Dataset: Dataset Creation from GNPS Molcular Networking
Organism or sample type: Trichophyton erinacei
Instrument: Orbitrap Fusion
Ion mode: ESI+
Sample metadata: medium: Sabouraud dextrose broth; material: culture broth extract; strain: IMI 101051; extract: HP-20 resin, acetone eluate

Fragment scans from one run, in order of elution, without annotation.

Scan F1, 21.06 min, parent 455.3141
{"peaks": [[261.1210, 98], [311.2211, 167], [329.0930, 134], [411.2471, 283], [412.2090, 166], [419.1051, 199], [420.2090, 150], [428.1320, 126], [437.2951, 999], [438.2971, 333]]}

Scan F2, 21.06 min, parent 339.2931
{"peaks": [[187.1320, 67], [199.1761, 80], [211.1260, 126], [213.0681, 65], [227.1841, 53], [229.1661, 74], [239.2011, 66], [311.3130, 47], [321.2791, 999], [322.3201, 130]]}

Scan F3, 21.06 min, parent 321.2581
{"peaks": [[159.1470, 195], [197.0991, 219], [211.2041, 999], [213.2701, 288], [225.1931, 616], [227.1000, 268], [239.1681, 424], [251.2300, 350], [265.1521, 670], [279.2650, 262]]}

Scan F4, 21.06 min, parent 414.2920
{"peaks": [[203.1241, 72], [215.1921, 95], [229.1430, 72], [243.2331, 92], [278.1741, 62], [304.1571, 55], [321.2541, 408], [339.2470, 999], [340.2170, 118], [396.2621, 108]]}

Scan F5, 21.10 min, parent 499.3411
{"peaks": [[326.8990, 92], [331.0750, 103], [345.2260, 69], [346.2421, 274], [424.0450, 92], [441.3330, 54], [452.9390, 85], [462.5330, 155], [481.2990, 999], [482.3851, 446]]}

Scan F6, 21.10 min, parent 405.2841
{"peaks": [[211.0600, 391], [293.2000, 399], [295.1831, 486], [309.2310, 355], [321.3511, 531], [335.2691, 569], [349.3191, 714], [363.2350, 390], [387.1960, 999], [388.2141, 431]]}

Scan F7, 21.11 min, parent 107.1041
{"peaks": [[79.1211, 999], [91.0470, 487]]}

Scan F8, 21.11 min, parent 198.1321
{"peaks": [[70.0541, 807], [110.1051, 446], [110.9860, 490], [129.0290, 601], [150.0981, 466], [154.0651, 999], [168.1210, 420], [170.1161, 420], [171.0611, 428], [180.1580, 431]]}

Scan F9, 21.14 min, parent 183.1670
{"peaks": [[69.9401, 60], [127.1651, 135], [138.1611, 850], [139.0731, 78], [155.1691, 999], [156.1420, 76]]}

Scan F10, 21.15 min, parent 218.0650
{"peaks": [[144.1021, 101], [147.0461, 126], [161.0871, 159], [162.0201, 192], [172.0691, 999], [173.0601, 141], [189.1881, 118], [190.0721, 538], [191.0531, 89], [200.0921, 191]]}

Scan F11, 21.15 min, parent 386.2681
{"peaks": [[114.0700, 52], [130.1240, 115], [158.0651, 999], [158.9851, 84], [176.0521, 260], [341.0941, 48], [358.2921, 91], [359.1811, 71], [368.2240, 86], [369.1610, 108]]}

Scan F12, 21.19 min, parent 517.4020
{"peaks": [[193.0590, 105], [209.1170, 126], [276.1940, 128], [289.2920, 148], [345.1111, 157], [362.0710, 104], [419.2110, 89], [428.2720, 94], [498.2710, 999], [499.2310, 800]]}

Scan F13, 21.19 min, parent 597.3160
{"peaks": [[245.1960, 166], [365.1790, 149], [403.2940, 227], [419.3161, 130], [421.3351, 999], [422.3040, 196], [431.1620, 115], [439.3291, 246], [579.3370, 917], [580.3151, 216]]}

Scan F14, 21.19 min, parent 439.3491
{"peaks": [[215.1430, 74], [245.2110, 97], [273.2661, 58], [299.1830, 60], [363.3851, 61], [381.2940, 142], [403.2581, 103], [409.2461, 149], [421.3441, 999], [422.2961, 98]]}

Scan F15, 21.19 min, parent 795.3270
{"peaks": [[381.2261, 42], [403.3230, 48], [421.2910, 519], [439.3381, 999], [440.3340, 69], [579.2581, 78], [597.2991, 978], [598.3630, 107], [615.3130, 77]]}

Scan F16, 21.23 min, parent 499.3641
{"peaks": [[331.3111, 352], [345.2180, 664], [381.1080, 139], [392.1710, 125], [411.2841, 153], [412.1851, 150], [440.2950, 111], [480.1690, 184], [481.2810, 999], [482.5110, 365]]}

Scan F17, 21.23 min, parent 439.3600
{"peaks": [[158.0581, 121], [159.0801, 80], [213.1081, 69], [269.1761, 119], [299.2401, 89], [341.2750, 91], [353.2851, 265], [403.3531, 109], [421.3411, 999], [422.3230, 242]]}

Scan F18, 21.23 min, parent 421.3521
{"peaks": [[225.1411, 201], [279.1981, 185], [281.3191, 263], [295.2310, 259], [335.2971, 685], [351.2971, 227], [365.2331, 340], [379.2421, 187], [403.3531, 999], [404.2490, 318]]}

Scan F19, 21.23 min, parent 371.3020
{"peaks": [[163.0451, 103], [201.0661, 163], [213.1691, 193], [285.3411, 129], [329.1271, 100], [335.3181, 180], [342.3641, 208], [343.2821, 175], [353.3000, 999], [354.3801, 138]]}

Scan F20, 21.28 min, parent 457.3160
{"peaks": [[249.1251, 41], [287.2931, 77], [353.2861, 143], [371.3050, 294], [372.2440, 48], [421.2971, 207], [439.2910, 999], [440.2290, 128]]}

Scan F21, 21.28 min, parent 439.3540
{"peaks": [[187.1050, 78], [217.1690, 91], [269.2501, 193], [299.2581, 94], [341.2310, 97], [353.2650, 370], [354.1340, 95], [403.3091, 147], [421.3040, 999], [422.2191, 205]]}

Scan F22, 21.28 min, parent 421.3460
{"peaks": [[281.0871, 264], [295.1601, 307], [297.2261, 261], [319.2381, 377], [323.3210, 247], [335.2901, 498], [337.2981, 310], [351.2101, 357], [365.2891, 228], [403.3300, 999]]}

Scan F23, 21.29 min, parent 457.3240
{"peaks": [[353.2461, 96], [371.2471, 233], [421.3511, 213], [439.3440, 999], [440.3750, 127]]}

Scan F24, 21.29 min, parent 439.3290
{"peaks": [[201.2050, 99], [213.1001, 92], [269.2071, 178], [299.2771, 106], [335.2180, 94], [341.4181, 77], [353.2750, 309], [403.3411, 104], [421.3111, 999], [422.2811, 261]]}

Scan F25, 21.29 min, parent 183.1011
{"peaks": [[70.0541, 44], [127.1101, 134], [155.1281, 999]]}

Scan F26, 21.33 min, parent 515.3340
{"peaks": [[166.1100, 105], [193.2301, 155], [195.0320, 999], [259.9800, 198], [343.2320, 117], [345.2760, 120], [470.2331, 237], [496.3810, 128], [497.3101, 951], [498.2690, 325]]}

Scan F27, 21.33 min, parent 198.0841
{"peaks": [[70.0071, 449], [111.1211, 324], [126.1401, 275], [129.0151, 527], [138.0841, 196], [150.1020, 249], [154.0701, 999], [168.1231, 280], [169.1530, 428], [180.1171, 369]]}

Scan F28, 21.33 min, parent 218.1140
{"peaks": [[136.0760, 94], [138.0250, 92], [144.0871, 146], [161.0791, 139], [162.0921, 159], [172.0771, 999], [173.0981, 162], [190.0921, 589], [191.0901, 123], [200.1791, 123]]}

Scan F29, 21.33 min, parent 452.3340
{"peaks": [[144.1311, 999], [145.0781, 71], [162.0691, 103], [200.1371, 170], [365.3221, 497], [366.1901, 118], [406.8881, 93], [408.3501, 505], [409.3681, 175], [434.1611, 72]]}

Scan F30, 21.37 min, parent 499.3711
{"peaks": [[235.1190, 116], [259.2050, 339], [275.0211, 164], [331.2390, 164], [439.2171, 192], [440.5240, 213], [453.4630, 125], [480.2510, 542], [481.2780, 999], [482.2670, 514]]}

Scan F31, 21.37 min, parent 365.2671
{"peaks": [[133.0871, 426], [171.1550, 136], [177.0621, 245], [215.1321, 303], [239.1361, 999], [259.1320, 254], [321.2610, 165], [337.1790, 130], [338.1931, 118], [347.1310, 175]]}

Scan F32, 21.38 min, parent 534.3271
{"peaks": [[194.9990, 261], [196.0241, 149], [277.2930, 73], [293.1400, 147], [344.2161, 101], [428.3661, 187], [478.2391, 73], [515.3290, 474], [516.3370, 999], [517.3160, 274]]}

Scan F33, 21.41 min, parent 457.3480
{"peaks": [[287.2800, 58], [353.2600, 116], [359.2010, 40], [371.2631, 241], [372.2631, 49], [421.3141, 252], [422.3081, 42], [438.4711, 46], [439.3411, 999], [440.3000, 135]]}

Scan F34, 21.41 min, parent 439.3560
{"peaks": [[211.0930, 63], [213.2481, 100], [215.1291, 90], [269.1880, 262], [281.3130, 97], [295.1870, 65], [353.2540, 300], [403.2610, 120], [421.3010, 999], [422.2780, 284]]}

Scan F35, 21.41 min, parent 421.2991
{"peaks": [[193.1121, 289], [281.1940, 178], [283.3470, 183], [295.0840, 193], [297.2190, 178], [335.2021, 425], [339.2731, 189], [365.2421, 240], [379.4290, 277], [403.3440, 999]]}

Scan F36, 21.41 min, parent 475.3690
{"peaks": [[305.2121, 41], [371.3081, 69], [415.1960, 211], [416.2010, 55], [421.3841, 154], [439.3501, 462], [440.3270, 68], [456.3251, 54], [457.3291, 999], [458.2991, 157]]}

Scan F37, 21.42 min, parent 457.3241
{"peaks": [[163.0980, 44], [263.1471, 44], [305.1490, 43], [353.2680, 93], [371.3061, 270], [372.3060, 52], [421.3331, 250], [439.3441, 999], [440.3701, 162]]}

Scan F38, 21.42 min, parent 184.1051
{"peaks": [[59.9701, 156], [71.0421, 55], [86.0971, 999], [125.0211, 288], [166.0321, 62]]}

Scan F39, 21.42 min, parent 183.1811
{"peaks": [[70.0370, 70], [127.0941, 121], [138.1731, 892], [155.1281, 999], [156.1311, 98]]}

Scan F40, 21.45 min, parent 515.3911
{"peaks": [[195.1040, 90], [343.4261, 40], [373.3000, 376], [399.0850, 44], [425.1601, 52], [468.4730, 40], [497.2991, 999], [498.3191, 510], [499.4021, 49]]}

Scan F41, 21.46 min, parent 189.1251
{"peaks": [[117.1281, 122], [133.0961, 312], [143.1231, 257], [145.1171, 51], [161.1201, 999], [162.0701, 58]]}

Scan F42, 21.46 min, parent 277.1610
{"peaks": [[133.0421, 150], [143.1261, 311], [171.1191, 615], [172.1191, 86], [221.1971, 101], [231.2021, 88], [248.1360, 256], [249.1801, 999], [250.1181, 255], [259.2381, 191]]}

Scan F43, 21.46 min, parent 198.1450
{"peaks": [[70.0701, 597], [81.9880, 245], [108.0681, 280], [124.0570, 277], [129.0541, 629], [150.0421, 246], [154.0861, 999], [169.1321, 478], [171.1910, 237], [180.1470, 475]]}

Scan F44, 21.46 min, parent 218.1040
{"peaks": [[138.0681, 113], [144.1010, 160], [147.0831, 120], [162.1091, 182], [172.0971, 999], [173.1100, 215], [175.1961, 116], [190.0761, 694], [191.0420, 154], [200.0330, 207]]}

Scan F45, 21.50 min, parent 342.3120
{"peaks": [[144.0941, 282], [160.0760, 240], [170.0960, 258], [172.1991, 714], [188.0831, 444], [198.1271, 237], [200.1520, 999], [218.0651, 627], [226.1230, 296], [314.2710, 580]]}

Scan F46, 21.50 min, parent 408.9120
{"peaks": [[133.0931, 282], [165.0591, 215], [198.9941, 180], [209.0951, 202], [243.1631, 152], [251.7891, 91], [296.3631, 93], [398.2260, 104], [400.3771, 999], [401.1750, 115]]}

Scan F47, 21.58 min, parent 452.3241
{"peaks": [[144.0721, 999], [145.0481, 76], [162.1271, 98], [200.0961, 232], [201.0350, 49], [218.1611, 46], [365.2681, 541], [366.2080, 149], [408.4111, 548], [409.3491, 166]]}

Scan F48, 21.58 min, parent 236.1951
{"peaks": [[74.9990, 261], [85.0591, 182], [103.0031, 130], [105.0821, 117], [131.1171, 999], [132.1101, 178], [144.0540, 299], [158.9980, 251], [162.1820, 171], [218.1511, 236]]}

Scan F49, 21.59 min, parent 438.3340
{"peaks": [[130.0701, 60], [158.1071, 999], [176.0551, 221], [353.3881, 50], [369.3121, 53], [392.2921, 60], [410.3310, 118], [419.2490, 47], [420.3161, 127], [421.3021, 209]]}

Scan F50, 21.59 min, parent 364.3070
{"peaks": [[149.1310, 48], [245.2641, 43], [280.1271, 48], [290.3560, 132], [318.3121, 999], [319.2841, 217], [336.2730, 89]]}

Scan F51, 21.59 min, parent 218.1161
{"peaks": [[144.0611, 153], [162.0061, 145], [164.0620, 110], [172.1030, 999], [173.1521, 175], [177.0860, 110], [189.0951, 101], [190.1051, 499], [191.1611, 134], [200.0610, 140]]}

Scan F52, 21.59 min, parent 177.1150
{"peaks": [[105.9161, 71], [121.0090, 159], [135.0111, 408], [148.0141, 999], [148.9721, 550], [150.1581, 294], [160.1091, 270], [161.1460, 121], [162.0561, 357], [163.0150, 315]]}

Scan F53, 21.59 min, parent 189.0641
{"peaks": [[117.1141, 96], [133.1081, 272], [143.0991, 213], [161.0711, 999], [162.0941, 48]]}

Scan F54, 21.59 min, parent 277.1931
{"peaks": [[121.1361, 273], [135.0810, 282], [171.0431, 472], [179.1260, 850], [221.1170, 315], [241.1940, 191], [248.1751, 313], [249.1581, 999], [250.1101, 247], [259.1550, 452]]}

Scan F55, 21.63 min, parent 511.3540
{"peaks": [[439.2980, 131], [457.3600, 326], [475.3371, 999], [492.6671, 50], [493.3640, 764]]}

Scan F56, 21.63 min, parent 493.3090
{"peaks": [[417.2371, 53], [421.4810, 48], [439.3530, 264], [457.3451, 586], [458.2401, 51], [475.3560, 999], [476.1750, 50]]}

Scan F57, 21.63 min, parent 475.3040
{"peaks": [[341.0831, 49], [353.2021, 83], [371.3110, 44], [406.9680, 46], [421.2920, 191], [439.3330, 712], [440.2600, 132], [456.6561, 61], [457.3591, 999], [458.3000, 220]]}

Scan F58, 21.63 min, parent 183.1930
{"peaks": [[70.0451, 77], [127.1200, 127], [138.0911, 898], [139.0821, 83], [155.1911, 999], [156.1831, 88]]}

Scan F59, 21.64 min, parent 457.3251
{"peaks": [[341.2231, 42], [353.3560, 147], [359.2870, 55], [371.3061, 232], [412.2780, 42], [421.3421, 242], [422.3811, 48], [438.2650, 76], [439.3701, 999], [440.2551, 239]]}

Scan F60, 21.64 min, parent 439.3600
{"peaks": [[245.2680, 68], [247.2121, 81], [269.1981, 175], [270.0171, 92], [281.1971, 82], [335.2711, 89], [353.3150, 229], [403.3370, 166], [421.3730, 999], [422.3320, 216]]}
